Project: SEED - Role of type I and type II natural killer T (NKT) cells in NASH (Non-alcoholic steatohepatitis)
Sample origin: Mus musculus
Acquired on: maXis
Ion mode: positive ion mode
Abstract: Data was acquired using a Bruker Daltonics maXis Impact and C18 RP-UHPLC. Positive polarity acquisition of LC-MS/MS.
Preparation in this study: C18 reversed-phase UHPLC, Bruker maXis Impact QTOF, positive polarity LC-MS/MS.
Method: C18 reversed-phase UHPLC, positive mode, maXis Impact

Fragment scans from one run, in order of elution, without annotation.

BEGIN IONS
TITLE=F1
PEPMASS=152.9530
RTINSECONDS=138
115.974 50
116.931 371
134.942 999
152.951 391
END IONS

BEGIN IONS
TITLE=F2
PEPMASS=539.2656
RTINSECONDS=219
405.141 36
428.851 39
493.198 223
494.193 39
537.250 56
539.266 999
END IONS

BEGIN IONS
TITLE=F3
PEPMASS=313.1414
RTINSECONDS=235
126.044 81
139.051 264
145.017 245
152.060 129
160.057 220
161.065 537
163.027 231
166.057 114
183.079 155
188.070 93
189.043 333
203.074 105
207.054 399
216.086 76
233.068 384
238.098 116
247.101 142
251.080 244
269.115 188
277.096 345
291.128 591
313.141 999
END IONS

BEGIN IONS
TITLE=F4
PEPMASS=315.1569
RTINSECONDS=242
100.993 97
139.051 167
145.018 241
152.060 116
161.065 341
163.027 263
174.074 112
183.077 210
189.043 422
196.085 214
205.092 144
207.052 553
218.098 178
227.101 114
233.069 695
251.080 339
259.087 108
271.132 181
277.095 437
293.143 372
313.141 166
315.158 999
END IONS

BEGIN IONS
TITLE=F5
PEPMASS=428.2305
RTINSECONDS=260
89.060 161
111.044 23
122.066 20
133.086 140
144.077 41
166.089 20
177.112 62
189.043 25
207.056 19
218.099 31
221.138 26
233.070 44
240.111 24
251.078 36
277.093 63
403.209 47
403.714 19
425.221 248
425.724 185
426.216 417
426.718 178
428.231 999
END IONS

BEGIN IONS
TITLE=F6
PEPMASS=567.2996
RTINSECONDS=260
87.045 16
89.060 75
111.044 17
133.086 80
155.070 19
177.112 24
217.104 22
243.122 17
261.130 33
277.097 20
305.157 38
349.183 38
393.209 66
437.235 58
481.262 33
542.278 38
542.780 23
564.291 534
564.793 323
565.294 158
565.794 41
567.299 999
END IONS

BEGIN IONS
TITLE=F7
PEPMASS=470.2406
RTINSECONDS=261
89.060 41
99.044 31
111.044 13
133.086 27
177.111 15
233.069 15
277.095 15
305.156 18
347.166 24
349.182 28
375.198 21
391.193 32
393.208 33
419.224 20
435.218 38
437.236 39
445.219 20
463.250 17
467.231 156
467.734 101
468.234 41
470.241 999
END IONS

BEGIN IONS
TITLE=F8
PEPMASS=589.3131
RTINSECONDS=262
89.060 47
133.086 60
177.112 17
217.104 24
261.130 35
305.157 34
349.183 41
393.208 54
437.234 54
481.260 32
564.290 28
564.793 19
586.304 542
586.805 319
587.307 142
587.809 43
589.312 999
END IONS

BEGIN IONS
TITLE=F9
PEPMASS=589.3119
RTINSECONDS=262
87.044 20
89.060 79
111.044 19
133.086 96
177.112 29
199.096 20
217.104 25
243.121 19
261.130 34
305.156 34
349.182 42
393.208 52
437.234 61
481.260 46
525.287 19
564.291 30
586.303 542
586.804 311
587.305 144
587.807 37
589.311 999
END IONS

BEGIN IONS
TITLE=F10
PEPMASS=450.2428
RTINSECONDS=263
87.045 25
89.060 158
99.043 21
111.044 24
133.086 146
144.078 49
145.016 29
166.089 27
177.112 67
189.043 51
207.055 27
221.136 24
233.068 75
251.079 45
277.096 52
425.221 28
447.235 238
447.737 145
448.228 676
448.730 254
450.243 999
END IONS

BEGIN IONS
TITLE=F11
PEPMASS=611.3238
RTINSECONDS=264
89.060 62
133.086 70
177.111 20
217.104 21
261.129 31
305.155 33
349.181 39
393.208 51
437.233 56
481.261 41
525.286 20
586.301 25
608.315 536
608.817 323
609.317 157
609.819 47
611.323 999
END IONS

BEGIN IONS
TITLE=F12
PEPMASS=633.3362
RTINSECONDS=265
89.060 54
133.085 63
177.111 21
217.103 18
261.129 26
305.155 29
349.181 35
393.207 43
437.233 50
481.259 36
525.287 17
608.316 23
630.327 528
630.829 312
631.330 151
631.830 48
633.336 999
END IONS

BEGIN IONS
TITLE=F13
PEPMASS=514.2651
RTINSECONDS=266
89.060 37
99.044 18
111.044 14
133.086 30
144.077 10
177.112 13
347.168 11
349.180 18
391.192 25
393.208 30
419.220 12
435.216 20
437.234 21
463.248 13
479.244 27
480.246 10
481.256 26
507.276 11
511.257 107
511.759 58
512.260 32
514.265 999
END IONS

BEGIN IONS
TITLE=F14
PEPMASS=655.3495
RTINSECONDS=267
89.059 56
133.085 79
177.111 24
217.103 16
261.129 25
305.155 32
349.180 33
393.207 42
437.232 49
481.259 40
525.286 24
630.325 20
652.339 544
652.842 350
653.342 167
653.844 54
655.348 999
END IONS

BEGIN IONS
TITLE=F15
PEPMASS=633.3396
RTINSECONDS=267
87.044 24
89.060 111
111.044 25
133.085 170
155.069 25
177.111 60
199.095 20
243.121 22
261.129 26
287.146 20
305.155 32
349.180 36
393.207 42
437.233 52
481.259 55
525.285 28
608.316 19
630.327 493
630.828 283
631.330 134
631.831 42
633.335 999
END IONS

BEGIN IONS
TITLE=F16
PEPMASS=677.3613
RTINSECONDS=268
89.059 57
133.085 95
177.111 36
217.103 19
261.128 26
305.154 40
349.180 37
393.207 43
437.232 53
481.258 48
482.262 16
525.286 29
674.352 481
674.854 326
675.355 159
675.856 51
677.361 999
END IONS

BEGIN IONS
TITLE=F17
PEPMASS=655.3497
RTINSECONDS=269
87.044 17
89.059 78
133.085 115
155.069 17
177.111 33
217.103 18
243.121 16
261.129 23
287.145 15
305.155 29
349.181 31
393.207 44
437.232 61
481.258 52
525.284 36
569.307 16
630.325 15
652.339 477
652.841 289
653.341 147
653.842 44
655.348 999
END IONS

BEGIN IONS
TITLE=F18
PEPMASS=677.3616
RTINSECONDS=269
89.060 53
133.085 75
177.111 25
261.129 22
305.155 27
349.181 33
393.207 37
437.232 46
481.258 44
525.284 27
674.352 479
674.853 313
675.355 146
675.856 52
677.361 999
END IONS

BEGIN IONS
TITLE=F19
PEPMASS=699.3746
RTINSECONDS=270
89.060 58
133.085 85
177.111 30
217.103 14
261.129 24
305.155 30
349.180 33
393.206 41
437.232 44
481.258 48
525.283 32
569.308 17
696.364 454
696.866 314
697.366 156
697.867 51
699.373 999
END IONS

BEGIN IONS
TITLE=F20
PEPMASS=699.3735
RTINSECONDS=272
87.044 18
89.059 70
133.085 97
177.110 35
217.102 13
261.128 21
287.146 15
305.154 28
349.180 33
393.205 38
437.230 46
481.256 51
525.282 43
569.308 24
696.363 432
696.865 303
697.366 156
697.867 49
699.372 999
END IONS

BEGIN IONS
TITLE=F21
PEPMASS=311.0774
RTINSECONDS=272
92.049 211
108.043 377
127.049 36
141.052 44
154.059 101
155.067 83
156.010 414
156.075 999
157.078 60
173.056 73
218.021 84
230.077 41
245.101 126
311.077 188
END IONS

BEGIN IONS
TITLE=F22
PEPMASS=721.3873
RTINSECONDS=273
87.044 13
89.059 58
133.084 91
177.110 34
261.128 21
305.154 27
349.179 32
393.206 35
437.231 46
481.257 48
525.282 43
569.308 24
718.376 424
718.877 311
719.379 157
719.880 50
721.385 999
END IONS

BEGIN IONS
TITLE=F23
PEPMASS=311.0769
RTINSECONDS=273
92.049 229
108.043 384
127.048 36
141.052 37
154.059 118
155.067 77
156.010 394
156.075 999
157.077 63
173.056 92
218.021 83
230.077 45
245.101 114
311.078 184
END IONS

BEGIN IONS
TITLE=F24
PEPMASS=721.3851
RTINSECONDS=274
87.043 16
89.059 67
133.085 116
155.069 12
177.110 44
261.128 21
287.145 12
305.154 28
331.171 12
349.179 37
393.205 37
437.230 46
481.256 56
482.260 14
525.282 45
569.307 31
613.333 14
718.375 404
718.877 301
719.378 141
719.879 51
721.384 999
END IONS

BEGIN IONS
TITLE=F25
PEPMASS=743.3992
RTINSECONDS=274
87.044 13
89.059 56
133.084 101
177.110 41
261.127 21
305.154 28
331.170 13
349.179 33
393.205 39
437.231 45
481.256 53
482.260 12
525.282 44
569.308 31
613.332 13
740.388 403
740.890 317
741.390 157
741.892 56
743.397 999
END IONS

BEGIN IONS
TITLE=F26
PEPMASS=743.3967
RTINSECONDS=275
87.044 17
89.059 72
133.084 115
155.068 11
177.110 42
217.102 12
261.127 18
305.153 25
349.179 33
393.205 38
437.230 47
481.256 52
482.258 12
525.281 50
526.283 14
569.308 35
613.332 18
740.387 365
740.889 280
741.389 142
741.891 54
743.396 999
END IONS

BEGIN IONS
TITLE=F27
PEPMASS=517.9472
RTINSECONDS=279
87.043 227
89.059 801
95.048 106
111.042 139
133.084 861
144.075 101
177.109 317
217.102 110
233.066 152
261.126 188
277.090 163
305.151 262
321.116 97
349.178 372
365.144 96
393.202 444
437.229 709
438.231 142
481.254 708
482.257 167
515.931 999
516.264 725
END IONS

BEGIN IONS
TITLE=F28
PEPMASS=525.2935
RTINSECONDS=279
87.043 209
89.059 964
95.048 86
99.042 94
111.043 134
113.058 111
133.084 999
134.088 76
137.058 124
155.068 151
177.109 341
217.100 81
233.064 81
261.128 124
277.093 89
305.151 140
349.177 166
393.203 215
437.229 367
438.231 71
481.253 372
511.253 74
END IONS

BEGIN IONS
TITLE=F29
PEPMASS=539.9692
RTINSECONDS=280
87.043 187
89.059 824
99.043 81
111.043 137
131.068 79
133.084 999
137.058 118
155.067 124
177.109 304
217.101 79
233.066 90
261.127 94
277.091 102
305.151 142
349.177 170
393.202 254
437.228 291
438.232 80
481.253 445
482.258 92
525.279 353
526.283 85
END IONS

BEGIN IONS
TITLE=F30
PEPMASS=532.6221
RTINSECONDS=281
87.043 196
89.059 634
111.042 98
133.084 704
137.058 97
177.109 233
217.101 139
233.066 96
261.127 168
277.092 122
305.152 232
349.177 301
393.203 388
394.207 93
437.227 486
438.231 112
481.254 636
482.255 156
525.279 614
526.285 175
530.604 999
530.938 704
END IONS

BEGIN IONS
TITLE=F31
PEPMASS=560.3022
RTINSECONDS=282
87.043 211
89.059 968
111.042 117
133.084 999
144.075 134
177.109 366
217.100 138
261.126 201
277.091 172
305.151 299
349.177 374
393.202 597
437.228 767
438.231 159
481.254 951
482.258 187
525.278 845
526.282 199
END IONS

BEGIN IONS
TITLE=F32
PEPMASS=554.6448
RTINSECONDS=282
87.043 211
89.059 970
95.048 74
111.042 128
113.058 93
131.068 60
133.084 999
137.057 128
155.068 125
177.109 365
233.065 95
239.146 63
261.126 82
277.091 80
305.152 121
349.177 170
393.203 208
437.228 277
481.254 376
482.257 102
525.278 364
526.280 77
END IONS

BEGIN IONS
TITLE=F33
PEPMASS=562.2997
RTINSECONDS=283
87.043 135
89.059 561
111.042 74
133.084 593
177.109 219
217.101 71
233.064 78
261.125 103
277.091 72
305.151 168
349.176 210
393.202 325
437.228 441
438.232 88
481.253 540
482.255 112
525.279 498
526.282 137
559.953 925
560.287 967
560.622 396
562.294 999
END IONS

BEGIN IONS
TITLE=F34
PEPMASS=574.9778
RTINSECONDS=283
87.043 202
89.059 949
111.042 113
133.084 999
137.057 112
144.074 113
155.067 100
177.109 408
217.101 103
261.125 160
277.091 121
305.151 286
349.177 381
393.202 503
437.228 660
438.232 149
481.254 838
482.257 236
525.279 789
526.282 224
569.304 681
570.308 178
END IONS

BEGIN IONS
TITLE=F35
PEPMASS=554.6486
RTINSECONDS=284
87.043 190
89.059 913
99.043 70
111.042 138
113.058 95
131.068 69
133.084 999
134.087 66
137.057 103
155.067 92
177.109 362
233.066 87
243.117 65
261.128 85
277.090 115
305.151 130
349.177 141
393.202 169
437.226 252
438.229 66
481.252 298
525.278 273
END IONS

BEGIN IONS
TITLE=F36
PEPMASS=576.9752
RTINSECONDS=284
87.043 115
89.059 433
111.042 63
133.083 539
144.075 69
177.109 216
261.125 87
305.151 116
349.177 166
393.203 224
437.228 316
438.233 59
481.252 425
482.255 118
525.279 425
526.283 118
569.304 332
570.307 83
574.629 871
574.962 757
575.296 379
576.969 999
END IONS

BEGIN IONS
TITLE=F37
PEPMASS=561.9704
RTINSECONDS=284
87.043 115
89.059 653
111.043 71
133.084 620
137.059 59
144.075 73
177.109 223
233.067 67
261.126 114
277.092 84
305.151 151
321.116 65
349.175 216
393.203 291
437.225 383
438.230 87
481.253 510
482.255 117
525.279 482
526.283 129
559.953 999
560.287 769
END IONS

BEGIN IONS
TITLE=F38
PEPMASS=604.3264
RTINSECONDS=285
87.042 181
89.059 771
133.084 999
144.074 151
177.109 377
217.099 100
261.125 148
277.091 108
305.151 236
349.176 322
393.202 441
437.228 668
438.231 147
481.253 778
482.256 167
525.277 817
526.283 200
569.303 710
570.308 194
END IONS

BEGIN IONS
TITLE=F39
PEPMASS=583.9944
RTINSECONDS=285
87.043 193
89.058 917
111.042 117
113.058 80
131.068 86
133.083 999
137.057 91
155.067 116
177.109 354
261.125 90
277.090 83
305.152 113
349.176 137
393.201 182
437.227 264
481.252 359
525.278 361
526.281 84
567.282 104
567.615 73
569.302 260
570.307 90
END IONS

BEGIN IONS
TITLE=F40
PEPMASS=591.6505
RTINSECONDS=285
87.043 86
89.059 396
133.084 456
144.075 64
177.109 176
261.126 78
277.090 58
305.151 116
349.176 136
393.201 198
437.227 289
438.234 72
481.253 341
482.254 105
525.278 338
526.281 100
569.304 277
570.308 90
589.303 805
589.638 774
589.973 399
591.643 999
END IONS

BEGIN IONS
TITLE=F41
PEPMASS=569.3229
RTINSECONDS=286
87.043 234
89.059 948
95.047 95
111.042 91
113.057 113
133.083 999
137.058 117
144.075 91
155.069 102
177.109 333
233.064 146
277.089 108
305.152 95
349.173 173
393.199 224
437.228 273
481.252 325
482.256 81
525.280 285
526.280 117
547.282 111
552.937 88
END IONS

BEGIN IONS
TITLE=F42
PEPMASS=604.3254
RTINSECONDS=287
87.043 121
89.058 754
99.042 89
111.042 96
131.067 85
133.083 999
137.058 94
144.075 121
177.108 385
233.065 91
261.125 117
305.152 201
349.175 271
393.201 370
437.226 498
438.227 101
481.251 708
482.258 125
525.276 787
526.279 179
569.302 597
570.307 179
END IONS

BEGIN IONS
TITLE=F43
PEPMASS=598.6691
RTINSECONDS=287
87.043 233
89.058 764
113.057 101
131.067 78
133.083 999
134.086 81
137.058 73
144.073 78
177.108 342
233.064 103
277.088 85
305.150 110
349.174 115
393.201 169
437.226 260
481.252 270
525.278 288
526.283 98
569.302 260
574.631 82
576.630 75
581.955 109
END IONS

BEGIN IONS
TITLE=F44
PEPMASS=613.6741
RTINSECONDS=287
87.042 165
89.058 804
111.043 88
133.083 999
177.108 380
221.133 93
233.065 90
261.125 89
305.149 107
349.175 153
393.200 170
437.224 279
481.251 355
482.258 80
525.276 400
526.281 97
569.301 348
570.306 86
589.635 89
591.312 102
596.632 110
596.963 119
END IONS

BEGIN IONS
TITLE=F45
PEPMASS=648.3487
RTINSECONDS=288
87.042 169
89.058 917
133.083 999
144.075 177
166.088 101
177.107 400
221.131 100
261.126 148
305.149 221
349.174 298
393.199 333
437.225 516
438.227 130
481.251 644
482.256 136
525.275 771
526.279 210
569.299 670
570.303 213
613.324 542
614.328 148
646.334 119
END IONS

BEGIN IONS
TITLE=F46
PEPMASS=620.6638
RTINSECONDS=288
87.042 77
89.058 361
133.083 442
177.108 170
305.151 94
349.174 118
393.198 143
393.959 70
437.225 216
477.976 112
481.249 288
482.251 59
525.276 289
526.281 73
539.991 274
558.001 93
569.301 263
570.305 60
613.328 170
618.650 697
618.984 619
620.657 999
END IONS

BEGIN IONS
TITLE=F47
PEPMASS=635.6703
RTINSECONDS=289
87.042 67
89.058 282
133.083 368
144.074 47
177.108 157
261.126 59
305.148 75
349.175 93
393.198 142
437.226 214
481.250 244
482.253 48
525.275 258
526.278 68
569.300 287
570.302 67
613.326 210
614.331 50
633.326 637
633.659 667
633.996 367
635.666 999
END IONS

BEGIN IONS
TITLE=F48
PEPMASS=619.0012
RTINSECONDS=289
87.042 149
89.058 682
133.083 999
144.073 144
177.108 335
305.148 215
349.173 267
393.202 327
415.964 115
437.226 424
475.984 112
477.977 260
481.251 591
482.256 144
525.275 555
526.280 198
539.992 654
558.008 222
569.300 590
570.304 135
613.325 380
614.330 136
END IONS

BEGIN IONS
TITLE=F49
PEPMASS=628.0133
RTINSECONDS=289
87.042 208
89.058 826
111.043 114
133.082 999
137.056 123
155.067 99
175.094 98
177.108 504
233.064 133
261.125 107
305.149 172
349.173 179
393.201 251
437.226 293
481.250 365
525.276 459
526.278 115
569.301 470
603.973 139
611.303 159
611.639 125
613.325 265
END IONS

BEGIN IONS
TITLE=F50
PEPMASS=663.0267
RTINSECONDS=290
87.043 183
89.058 769
133.083 999
144.074 169
177.108 373
305.151 177
349.176 272
393.203 379
437.226 464
481.252 621
482.256 172
525.276 730
526.279 147
569.302 815
570.307 217
613.328 648
614.337 155
657.352 342
658.358 131
660.340 147
660.590 127
661.344 146
END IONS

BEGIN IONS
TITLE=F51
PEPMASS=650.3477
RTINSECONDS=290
87.043 99
89.059 283
133.083 420
177.108 165
261.125 62
277.090 47
305.150 77
349.176 79
393.202 150
437.226 176
481.251 236
482.253 69
525.278 286
526.282 91
569.303 311
570.307 87
613.331 191
614.327 79
648.003 637
648.339 645
648.674 357
650.344 999
END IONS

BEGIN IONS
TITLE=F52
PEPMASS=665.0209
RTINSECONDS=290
89.058 285
133.083 317
177.108 176
349.179 92
393.200 136
437.227 206
438.230 64
481.251 218
525.278 263
569.302 230
570.306 73
613.328 188
614.333 63
657.354 122
662.098 72
662.341 63
662.678 577
662.853 80
663.012 661
663.100 64
663.346 402
665.018 999
END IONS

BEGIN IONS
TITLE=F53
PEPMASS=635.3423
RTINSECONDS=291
87.043 155
89.058 538
133.084 744
177.109 355
217.102 92
233.065 87
261.128 79
277.090 98
305.151 162
349.176 176
393.199 312
437.227 329
481.251 382
482.253 77
525.277 525
526.283 104
569.301 340
570.307 119
613.329 276
614.330 106
633.327 999
633.664 824
END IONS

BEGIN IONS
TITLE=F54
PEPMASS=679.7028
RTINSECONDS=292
87.042 77
89.058 370
133.084 460
144.075 90
177.109 174
221.136 71
251.077 66
305.153 117
349.178 158
393.203 189
437.229 208
481.255 240
525.279 290
526.283 77
569.305 290
613.331 232
614.336 83
657.356 138
677.358 601
677.693 635
678.024 307
679.697 999
END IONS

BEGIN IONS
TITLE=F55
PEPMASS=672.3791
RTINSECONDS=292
87.044 234
89.058 766
133.084 999
137.058 128
177.110 274
233.065 148
305.151 241
349.180 196
393.203 263
437.230 402
481.255 446
482.256 175
525.283 520
526.284 125
569.306 422
570.310 159
613.331 480
614.334 126
655.334 132
657.357 232
670.099 126
670.346 165
END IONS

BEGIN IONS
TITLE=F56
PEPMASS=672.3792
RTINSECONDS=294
87.042 169
89.059 647
133.084 999
177.111 282
221.137 109
233.065 98
277.090 151
305.152 112
349.181 222
393.205 233
437.231 293
481.257 538
482.259 102
525.279 346
569.306 413
570.317 115
613.332 349
614.336 106
655.339 145
655.668 157
657.359 196
670.859 103
END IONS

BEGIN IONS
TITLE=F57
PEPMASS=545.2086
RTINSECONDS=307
355.264 999
356.266 133
393.208 128
407.167 55
409.180 218
410.184 49
411.220 299
412.226 97
427.194 80
429.229 218
430.233 66
447.242 219
448.253 69
469.207 60
478.214 109
491.178 90
509.184 175
510.194 58
527.197 594
528.197 120
529.202 41
545.209 212
END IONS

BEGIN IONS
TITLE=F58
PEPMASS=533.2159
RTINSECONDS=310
142.939 999
144.936 46
355.262 81
413.267 127
414.271 40
417.238 251
418.238 69
435.247 83
533.213 209
END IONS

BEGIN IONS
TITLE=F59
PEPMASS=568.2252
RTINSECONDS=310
355.263 70
393.209 144
394.215 33
411.220 435
412.223 135
429.232 472
430.234 128
447.242 374
448.244 106
465.255 70
469.293 39
491.175 125
492.179 40
509.189 295
510.188 58
527.199 999
528.202 294
529.200 94
545.209 327
546.212 90
END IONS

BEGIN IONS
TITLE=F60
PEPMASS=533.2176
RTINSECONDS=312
142.938 999
355.265 75
411.218 35
413.265 151
414.271 61
415.210 33
415.241 63
417.239 136
418.244 80
429.239 32
435.253 77
447.236 72
465.255 108
466.258 45
481.241 41
483.266 135
484.264 68
531.209 31
533.214 242
END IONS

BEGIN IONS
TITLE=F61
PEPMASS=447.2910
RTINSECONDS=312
355.266 37
365.199 50
445.271 118
447.291 999
END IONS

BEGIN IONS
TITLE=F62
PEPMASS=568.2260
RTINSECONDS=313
355.258 64
393.211 250
394.214 59
411.222 662
412.224 175
427.214 41
429.232 557
430.236 136
445.224 40
447.241 383
448.241 97
465.257 59
491.179 143
492.180 47
509.189 360
510.191 130
527.199 999
528.199 300
529.204 89
543.193 45
545.209 320
546.210 99
END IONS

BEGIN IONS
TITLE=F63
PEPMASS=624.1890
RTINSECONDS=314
477.988 37
527.198 96
540.005 102
545.210 38
558.016 38
622.029 999
END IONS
